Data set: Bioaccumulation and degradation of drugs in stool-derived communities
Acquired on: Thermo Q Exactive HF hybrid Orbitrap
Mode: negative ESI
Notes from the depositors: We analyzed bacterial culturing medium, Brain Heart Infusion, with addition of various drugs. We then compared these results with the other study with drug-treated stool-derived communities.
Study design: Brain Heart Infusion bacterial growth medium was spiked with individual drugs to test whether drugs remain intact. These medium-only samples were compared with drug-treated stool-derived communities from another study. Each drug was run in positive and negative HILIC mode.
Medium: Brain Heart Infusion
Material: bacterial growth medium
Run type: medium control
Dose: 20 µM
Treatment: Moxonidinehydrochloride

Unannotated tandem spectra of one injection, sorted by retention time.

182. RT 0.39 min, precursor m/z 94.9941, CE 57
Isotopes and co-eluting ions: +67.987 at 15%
Mass, RelativeIntensity (%)
53.0460, 17
60.1811, 16
66.5282, 16
81.0667, 16
94.9944, 100

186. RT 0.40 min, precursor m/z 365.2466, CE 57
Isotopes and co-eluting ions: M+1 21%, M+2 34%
Mass, RelativeIntensity (%)
51.7605, 74
52.1436, 91
55.1078, 91
82.4863, 69
101.1041, 82
111.6632, 100
227.2727, 90
279.9688, 83

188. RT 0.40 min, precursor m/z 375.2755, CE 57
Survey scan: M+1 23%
Mass, RelativeIntensity (%)
54.6604, 49
67.1212, 40
96.8147, 45
124.6531, 39
175.0415, 44
302.5654, 100

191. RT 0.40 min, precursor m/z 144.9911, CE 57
Mass, RelativeIntensity (%)
59.3356, 45
88.3745, 44
111.7477, 50
115.9198, 100
141.2298, 45

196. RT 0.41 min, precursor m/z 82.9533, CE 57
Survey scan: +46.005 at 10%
Mass, RelativeIntensity (%)
66.9583, 13
82.9532, 100

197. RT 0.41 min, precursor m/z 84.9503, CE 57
Mass, RelativeIntensity (%)
53.5510, 1
53.9422, 1
55.4785, 1
68.9553, 11
80.4410, 1
84.9503, 100

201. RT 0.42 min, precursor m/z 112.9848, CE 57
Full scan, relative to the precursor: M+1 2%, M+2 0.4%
Mass, RelativeIntensity (%)
68.9948, 100
112.9848, 4

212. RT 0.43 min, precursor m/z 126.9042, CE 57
Mass, RelativeIntensity (%)
63.9616, 3
79.9565, 55
80.9643, 26
126.9042, 100

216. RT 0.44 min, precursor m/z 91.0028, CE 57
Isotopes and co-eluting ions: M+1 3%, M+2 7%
Mass, RelativeIntensity (%)
70.1671, 94
74.6628, 75
80.6838, 100

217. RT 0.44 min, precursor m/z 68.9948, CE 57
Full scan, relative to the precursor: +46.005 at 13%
Mass, RelativeIntensity (%)
68.9949, 100

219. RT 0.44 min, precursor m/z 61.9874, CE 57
Mass, RelativeIntensity (%)
61.9874, 100

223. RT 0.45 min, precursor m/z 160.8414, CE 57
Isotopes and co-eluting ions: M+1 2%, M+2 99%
Mass, RelativeIntensity (%)
79.9563, 7
112.0150, 2
116.9277, 5
137.8376, 2
160.8415, 100

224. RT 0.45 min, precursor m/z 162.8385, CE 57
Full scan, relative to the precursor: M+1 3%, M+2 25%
Mass, RelativeIntensity (%)
92.9951, 2
118.9922, 2
119.0489, 2
142.9944, 2
162.8385, 100

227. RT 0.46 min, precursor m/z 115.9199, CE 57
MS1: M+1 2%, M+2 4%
Mass, RelativeIntensity (%)
99.9249, 81
114.0680, 4
115.9199, 100

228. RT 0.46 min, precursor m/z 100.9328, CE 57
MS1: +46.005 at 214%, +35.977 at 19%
Mass, RelativeIntensity (%)
54.1328, 27
78.7414, 25
100.9324, 100

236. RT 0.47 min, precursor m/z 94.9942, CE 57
Mass, RelativeIntensity (%)
62.5896, 7
76.3122, 9
76.9687, 17
83.3769, 9
94.9942, 100

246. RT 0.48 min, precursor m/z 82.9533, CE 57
Mass, RelativeIntensity (%)
66.9583, 12
82.9532, 100

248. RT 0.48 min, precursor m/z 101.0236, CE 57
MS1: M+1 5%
Mass, RelativeIntensity (%)
57.0336, 35
101.0235, 100

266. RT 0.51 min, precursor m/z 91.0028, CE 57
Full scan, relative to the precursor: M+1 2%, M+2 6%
Mass, RelativeIntensity (%)
51.7896, 84
58.7511, 100
72.0275, 89
72.2876, 80
74.3781, 90
83.3284, 79
84.0130, 87

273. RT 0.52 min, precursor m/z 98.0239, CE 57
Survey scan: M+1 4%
Mass, RelativeIntensity (%)
52.7921, 22
65.0133, 21
98.0239, 100

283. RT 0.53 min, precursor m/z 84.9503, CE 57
Mass, RelativeIntensity (%)
52.9604, 1
68.9554, 12
84.9503, 100

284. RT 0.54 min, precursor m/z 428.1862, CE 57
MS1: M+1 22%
Mass, RelativeIntensity (%)
88.9908, 12
120.0052, 11
130.0870, 19
200.0379, 19
213.1724, 13
227.1400, 23
357.2635, 13
428.1855, 100

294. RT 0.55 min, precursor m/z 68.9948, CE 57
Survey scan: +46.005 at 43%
Mass, RelativeIntensity (%)
52.9935, 4
58.8560, 4
61.1960, 4
61.6619, 4
61.9251, 4
62.8612, 3
68.9949, 100

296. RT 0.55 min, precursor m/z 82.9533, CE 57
Mass, RelativeIntensity (%)
66.9583, 12
82.9533, 100

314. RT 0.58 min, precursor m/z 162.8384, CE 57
Mass, RelativeIntensity (%)
67.1832, 4
83.6766, 4
92.9951, 5
118.9921, 8
159.7717, 4
162.8385, 100

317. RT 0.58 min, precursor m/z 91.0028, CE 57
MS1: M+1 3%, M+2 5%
Mass, RelativeIntensity (%)
55.3513, 81
56.8181, 90
66.0086, 77
76.8951, 100
80.4121, 93

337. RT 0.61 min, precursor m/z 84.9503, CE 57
Mass, RelativeIntensity (%)
68.9554, 11
69.9365, 1
84.9503, 100

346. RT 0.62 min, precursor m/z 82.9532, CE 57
Mass, RelativeIntensity (%)
50.9631, 1
66.9583, 13
82.9532, 100

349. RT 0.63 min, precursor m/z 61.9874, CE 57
Mass, RelativeIntensity (%)
61.9874, 100

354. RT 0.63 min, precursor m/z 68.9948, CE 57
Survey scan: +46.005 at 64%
Mass, RelativeIntensity (%)
59.8926, 3
64.4736, 3
68.9948, 100
